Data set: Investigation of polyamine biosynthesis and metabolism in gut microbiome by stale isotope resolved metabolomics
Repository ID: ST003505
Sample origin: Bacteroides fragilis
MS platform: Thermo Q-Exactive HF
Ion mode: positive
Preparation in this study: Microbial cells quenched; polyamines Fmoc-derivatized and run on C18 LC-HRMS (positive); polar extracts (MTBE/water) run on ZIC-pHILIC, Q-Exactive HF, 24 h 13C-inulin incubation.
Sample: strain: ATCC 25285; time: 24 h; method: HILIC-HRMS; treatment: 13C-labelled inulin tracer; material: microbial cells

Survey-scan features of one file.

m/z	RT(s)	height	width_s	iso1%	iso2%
86.060	550	1.1e6	9	-	-
133.074	550	6.7e5	18	-	-
328.186	550	2.4e5	19	-	-
156.187	550	3.2e5	11	-	-
501.226	551	3.3e5	12	-	-
86.061	552	1.9e6	3	-	-
90.058	552	9.3e5	7	-	-
357.187	552	4.3e5	16	-	-
526.261	552	3.5e5	16	-	-
132.083	554	4.0e5	16	-	-
132.071	554	3.3e5	11	-	-
156.070	554	3.0e5	6	-	-
347.156	554	1.1e6	16	15	-
268.102	554	5.4e5	18	-	-
132.163	554	3.8e5	8	-	-
246.145	554	3.4e5	5	-	-
131.989	554	2.5e5	8	-	-
479.551	555	3.3e5	24	-	-
664.115	555	7.0e5	16	28	-
719.825	555	2.6e5	17	-	-
348.140	556	6.2e5	17	19	-
83.061	556	6.2e5	19	-	-
417.245	556	3.9e5	17	-	-
218.133	556	3.0e5	14	-	-
260.096	556	2.8e5	12	-	-
333.564	556	2.6e5	16	-	-
718.822	558	5.6e5	20	84	-
180.032	558	6.5e5	18	-	-
287.171	558	3.3e5	14	-	-
304.871	559	3.6e5	8	-	-
329.181	559	2.7e5	25	-	-
130.159	559	3.0e6	5	-	-
259.092	559	2.3e6	14	-	-
332.561	559	2.1e6	16	31	-
189.123	559	1.3e6	13	-	-
123.055	559	4.7e5	17	-	-
134.081	559	2.8e5	5	-	-
208.616	560	1.3e6	13	-	-
136.062	560	3.4e5	18	-	-
105.074	560	3.2e6	5	-	-
408.234	561	3.4e5	17	-	-
276.119	562	8.6e5	31	-	-
212.004	562	8.3e5	18	-	-
220.101	562	4.2e5	13	-	-
543.914	562	4.2e5	9	90	-
225.123	562	3.1e5	12	-	-
416.225	562	1.4e6	15	20	8
130.050	562	1.3e6	7	7	-
190.071	562	6.5e5	21	-	-
479.885	562	3.3e5	8	-	-
246.116	562	2.9e5	12	-	-
304.145	562	2.4e5	7	-	-
104.131	563	5.4e5	11	-	-
362.155	563	3.2e5	15	-	-
209.118	563	2.6e5	13	-	-
374.165	563	2.4e5	18	-	-
107.081	563	2.8e5	4	-	-
104.066	564	7.8e5	14	-	-
69.034	565	1.5e6	5	-	-
306.668	565	2.4e5	14	-	-
104.010	565	6.4e5	7	-	-
539.265	566	4.6e5	16	-	-
287.154	567	1.5e6	14	-	-
306.166	567	8.4e5	19	-	-
434.717	567	4.2e5	12	-	-
104.011	568	7.4e5	5	-	-
570.299	568	3.9e5	19	27	-
69.034	569	2.4e6	4	-	-
175.108	569	8.7e5	21	-	-
103.998	569	4.9e5	4	-	-
373.171	569	4.2e5	23	-	-
104.064	569	3.6e5	9	-	-
104.067	569	1.1e6	8	-	-
539.599	569	4.2e5	17	-	-
104.145	569	3.9e5	5	-	-
245.077	570	8.2e5	18	14	-
68.050	570	5.6e5	7	-	-
304.161	570	5.1e5	15	-	-
86.057	570	2.6e5	8	-	-
190.118	571	2.4e6	15	-	-
107.081	571	8.5e5	9	-	-
205.082	571	6.2e5	34	-	-
133.061	571	6.1e5	14	-	-
86.062	571	5.4e5	4	-	-
414.264	572	2.9e5	32	-	-
69.034	572	3.2e6	4	-	-
104.067	572	1.6e6	12	-	-
202.610	572	2.6e5	12	-	-
134.045	573	2.7e5	8	-	-
539.933	573	2.5e5	12	-	-
148.060	573	1.3e6	36	-	-
118.123	573	7.1e5	19	-	-
289.187	573	3.6e5	11	-	-
304.868	575	3.4e5	3	-	-
104.067	576	2.4e6	3	-	-
301.139	576	5.7e5	16	-	-
86.064	576	3.0e5	6	-	-
160.108	576	9.4e5	15	-	-
314.036	576	5.2e5	19	-	-
647.305	576	3.6e5	6	-	-
504.248	576	3.4e5	4	-	-
428.201	576	2.9e5	20	48	-
413.762	577	5.8e5	34	-	-
201.087	577	2.7e5	15	-	-
441.405	577	2.3e6	39	-	-
429.245	577	2.9e5	16	-	-
104.190	577	2.8e5	13	-	-
342.202	577	2.7e5	20	-	-
276.156	579	3.4e5	26	-	-
104.067	580	2.9e6	11	-	-
107.081	580	1.5e6	7	-	-
267.126	580	7.8e5	21	-	-
442.408	580	7.2e5	35	-	-
406.206	580	5.7e5	9	-	-
239.999	580	3.9e5	26	-	-
104.074	580	3.0e6	8	3	-
104.131	580	2.4e6	3	-	-
106.078	580	1.1e6	22	-	-
86.106	580	3.6e5	2	-	-
101.079	581	5.3e5	178	-	-
262.103	581	3.0e5	20	-	-
647.639	582	3.0e5	13	-	-
107.081	583	1.5e6	3	-	-
245.113	583	2.7e6	20	12	-
68.050	583	1.1e6	28	-	-
446.186	584	2.1e6	18	-	-
86.064	584	4.4e5	10	-	-
248.113	584	2.9e5	21	-	-
207.134	585	1.1e6	20	-	-
136.589	585	9.8e5	4	-	-
406.707	585	2.6e5	13	-	-
108.084	586	1.6e6	26	-	-
342.139	586	8.5e5	18	-	-
104.131	586	2.2e6	4	-	-
90.055	586	1.8e6	7	-	-
107.081	586	1.4e6	5	-	-
104.011	586	1.3e6	4	-	-
128.071	586	4.5e5	20	-	-
104.077	587	1.4e6	8	-	-
82.066	587	2.6e5	20	-	-
103.764	587	9.7e5	16	-	-
104.379	587	9.0e5	16	-	-
103.953	587	4.8e5	3	-	-
104.145	587	4.2e5	8	-	-
304.872	588	4.8e5	2	-	-
279.647	588	2.7e5	19	-	-
447.190	588	5.3e5	7	-	-
284.658	588	3.1e5	15	-	-
103.997	589	9.8e5	7	-	-
319.126	589	2.9e5	18	-	-
271.128	589	9.1e5	18	-	-
249.108	589	5.4e5	17	-	-
104.062	589	5.3e5	8	-	-
480.224	589	4.5e5	13	38	-
470.236	589	4.0e5	4	-	-
90.074	589	3.0e5	19	-	-
297.147	589	2.5e5	6	-	-
285.119	589	2.5e5	22	-	-
88.048	590	3.1e6	16	10	-
59.061	590	1.5e6	43	-	-
288.155	590	7.8e5	19	-	-
104.067	591	3.2e6	8	5	-
104.010	591	1.3e6	5	-	-
104.078	591	8.3e5	4	-	-
80.050	591	6.6e5	26	-	-
270.010	591	4.4e5	15	-	-
358.208	591	3.1e5	18	-	-
86.998	591	2.8e5	8	-	-
107.081	591	1.3e6	5	-	-
165.139	591	4.5e5	20	-	-
198.052	591	3.1e5	9	-	-
122.587	592	1.3e6	10	-	-
123.088	592	2.5e5	8	-	-
104.132	592	8.3e5	8	-	-
271.103	592	2.6e5	12	-	-
217.066	593	2.9e5	11	-	-
647.305	593	2.5e5	5	-	-
227.114	594	3.2e6	16	13	-
90.055	594	1.3e6	4	-	-
103.998	594	4.5e5	4	-	-
101.060	594	4.1e5	19	-	-
104.188	594	3.7e5	4	-	-
86.064	594	3.2e5	9	-	-
104.011	594	8.8e5	7	-	-
473.714	594	3.0e5	15	-	-
104.076	595	1.2e6	30	-	-
88.040	595	8.8e5	15	-	-
315.158	595	1.3e6	43	-	-
134.045	595	8.4e5	17	-	-
107.053	595	5.6e5	15	-	-
383.695	595	4.4e5	16	-	-
532.272	595	3.3e5	15	-	-
266.640	595	2.5e5	9	-	-
310.113	597	4.9e5	19	-	-
122.587	597	1.3e6	13	-	-
60.045	598	1.1e6	17	-	-
316.161	598	1.9e6	19	15	-
303.177	598	5.1e5	12	-	-
561.762	598	4.7e5	10	66	-
151.599	598	3.3e5	6	-	-
204.086	598	2.5e5	15	-	-
175.108	599	1.1e6	17	-	-
245.169	599	7.5e5	18	-	-
415.229	600	1.3e6	15	-	-
103.997	600	5.9e5	2	-	-
104.068	601	1.4e6	7	-	-
204.117	601	3.7e5	15	-	-
336.669	601	2.6e5	14	-	-
137.091	601	1.0e6	15	-	-
413.373	601	3.1e5	16	-	-
448.166	602	8.5e5	17	22	-
608.275	602	2.8e5	8	-	-
208.119	602	2.7e5	11	-	-
107.081	603	5.3e5	6	-	-
146.027	603	3.1e5	19	-	-
182.045	603	2.9e5	12	-	-
103.997	604	3.8e5	4	-	-
607.773	604	3.3e5	15	-	-
414.209	604	2.5e5	13	-	-
192.032	605	1.7e6	18	10	-
231.097	605	1.2e6	15	-	-
418.155	605	1.1e6	17	-	-
175.119	605	7.5e5	16	-	-
472.251	605	5.2e5	16	-	-
392.724	605	3.9e5	13	53	-
371.179	605	2.9e5	16	-	-
151.097	605	2.9e6	16	14	-
113.071	605	1.6e6	4	-	-
373.183	605	4.2e5	14	-	-
376.171	606	4.0e5	20	-	-
275.171	607	4.2e5	27	-	-
113.071	608	2.2e6	3	8	-
118.061	608	2.1e6	5	-	-
160.080	608	1.6e6	17	10	-
173.021	608	9.4e5	16	-	-
74.097	608	4.0e5	60	-	-
401.688	608	3.3e5	17	-	-
345.176	608	2.5e5	25	-	-
456.712	608	2.5e5	10	-	-
416.696	608	4.5e5	15	-	-
347.192	608	3.8e5	15	-	-
325.162	608	3.1e5	13	-	-
118.061	610	2.6e6	3	4	-
351.198	610	1.9e6	12	17	-
59.061	610	1.7e6	15	-	-
177.100	610	1.5e6	17	-	-
133.097	610	4.5e5	16	-	-
182.123	610	3.6e5	15	-	-
234.156	610	3.3e5	12	-	-
130.097	610	2.9e5	16	-	-
558.749	610	2.8e5	5	-	-
165.599	610	2.6e5	19	-	-
76.040	611	1.7e6	6	-	-
70.066	611	6.1e5	11	12	-
118.061	612	2.3e6	3	-	-
275.135	612	1.7e6	16	13	-
116.071	612	8.9e5	26	-	-
176.091	612	4.7e5	10	-	-
115.087	612	4.6e5	15	-	-
198.085	612	3.4e5	16	-	-
85.077	612	2.8e5	13	-	-
176.781	612	2.5e5	8	-	-
130.159	612	1.3e6	126	-	-
416.195	612	1.0e6	17	-	-
114.055	612	4.8e5	14	-	-
175.972	612	4.5e5	6	-	-
176.116	612	3.0e5	15	-	-
158.092	612	2.7e5	15	-	-
214.118	612	2.6e5	13	-	-
128.082	613	6.1e5	15	-	-
175.968	613	4.2e5	4	-	-
106.050	614	2.8e6	3	-	-
131.081	614	1.3e6	21	-	-
176.235	614	6.1e5	7	-	-
359.156	614	1.6e6	18	-	-
274.151	614	3.9e5	23	-	-
246.156	615	1.9e6	32	-	-
430.198	615	3.6e5	3	-	-
259.140	616	1.3e6	18	-	-
304.870	616	2.4e5	10	-	-
260.053	616	2.4e5	15	-	-
497.264	617	4.4e5	11	-	-
287.645	617	2.9e5	14	-	-
418.144	617	2.9e5	12	-	-
306.658	617	3.8e5	25	-	-
522.600	618	2.8e5	9	-	-
191.066	618	7.5e5	15	-	-
148.097	618	2.8e5	28	-	-
462.182	618	2.5e5	11	-	-
325.113	619	1.6e6	27	18	-
176.112	619	5.6e5	9	-	-
388.181	619	3.8e5	22	-	-
101.024	619	3.6e5	22	-	-
163.060	619	2.8e5	8	-	-
490.214	619	2.7e5	14	-	-
106.086	621	8.2e5	7	-	-
120.066	622	5.7e5	40	-	-
122.097	622	5.2e5	28	-	-
103.131	622	5.2e5	107	-	-
522.265	622	3.0e5	7	-	-
248.160	623	2.0e6	23	12	-
305.182	623	1.6e6	18	12	-
244.129	623	1.5e6	18	13	-
343.172	623	1.1e6	20	-	-
276.166	623	1.0e6	19	-	-
284.025	623	8.6e5	23	12	10
242.125	623	7.6e5	15	-	-
333.177	623	7.5e5	16	17	-
365.105	623	4.6e5	26	-	-
291.166	623	3.5e5	13	-	-
577.757	623	3.5e5	15	-	-
358.134	623	3.3e5	26	-	-
404.213	623	2.8e5	32	-	-
195.149	623	3.0e5	26	-	-
577.245	623	2.8e5	16	-	-
277.139	623	2.5e5	19	-	-
106.087	625	1.1e6	15	-	-
317.182	626	9.3e5	19	-	-
159.094	626	4.1e5	18	-	-
179.608	626	4.0e5	15	-	-
336.047	627	3.5e5	17	-	-
408.208	628	2.6e5	30	-	-
86.061	629	1.7e6	4	-	-
258.145	629	2.4e6	15	15	-
260.172	629	3.9e5	14	-	-
358.208	629	3.2e5	18	-	-
472.213	629	2.8e5	23	-	-
235.092	630	1.6e6	15	10	-
90.055	630	7.6e5	72	-	-
294.640	630	6.6e5	19	31	-
492.248	630	4.9e5	14	-	-
234.043	630	4.3e5	18	13	-
59.061	631	1.8e6	18	3	-
105.070	631	3.7e5	23	-	-
232.165	631	2.8e5	13	-	-
232.129	632	5.4e5	17	-	-
235.038	632	1.2e6	19	-	-
492.750	632	3.0e5	15	-	-
205.118	632	2.5e5	18	-	-
262.103	633	7.5e5	31	-	-
222.614	634	3.7e5	13	25	-
242.150	634	3.0e5	15	-	-
171.113	634	1.1e6	351	-	-
185.116	634	2.5e5	22	-	-
172.072	635	1.1e6	15	9	-
396.394	635	6.4e5	43	-	-
158.154	635	2.4e6	30	11	-
399.144	635	1.1e6	13	20	-
277.150	635	5.9e5	14	15	-
185.103	635	3.1e5	24	19	-
260.136	635	2.9e5	17	-	-
522.202	636	2.9e6	18	-	-
193.611	636	1.9e6	16	17	-
386.214	636	1.0e6	12	19	-
173.165	636	5.9e5	23	-	-
303.177	636	3.9e5	15	-	-
445.565	636	2.8e5	15	-	-
213.614	637	4.0e5	16	15	-
428.176	640	1.3e6	16	20	-
162.076	640	9.9e5	27	-	-
380.202	640	7.0e5	13	-	-
221.077	640	7.0e5	18	9	-
261.156	640	3.4e5	20	-	-
289.161	640	3.1e5	18	-	-
408.542	640	3.0e5	16	-	-
142.097	640	3.0e5	13	-	-
249.144	640	2.6e5	26	-	-
523.206	641	6.2e5	16	-	-
343.161	641	4.7e5	12	-	-
476.198	641	4.1e5	14	20	-
245.124	641	2.6e5	13	-	-
262.151	642	8.0e5	17	10	-
309.645	642	2.7e5	14	-	-
394.207	642	2.6e5	17	64	-
357.184	642	3.6e5	17	50	-
290.146	642	3.2e5	17	-	-
206.113	642	2.9e5	13	-	-
180.087	643	1.5e6	16	8	-
248.088	644	5.4e5	26	-	-
229.621	644	4.1e5	14	24	-
400.193	644	3.9e5	31	20	-
207.149	644	3.8e5	24	-	-
293.650	644	3.6e5	19	-	-
114.092	645	6.3e5	52	-	-
380.677	645	3.0e5	11	35	-
234.145	646	7.0e5	18	-	-
250.135	646	3.9e5	15	-	-
191.103	646	2.4e5	14	-	-
59.061	646	1.9e6	3	-	-
273.635	649	5.0e5	14	-	-
309.075	649	3.4e5	42	-	-
330.160	649	3.4e5	20	-	-
335.073	649	2.8e5	14	-	-
205.082	649	1.7e6	17	10	-
262.140	649	6.0e5	22	-	-
301.150	649	4.2e5	17	-	-
310.113	649	2.7e5	19	-	-
324.059	650	3.2e5	12	-	-
498.564	651	2.8e5	17	-	-
374.175	651	2.8e5	15	-	-
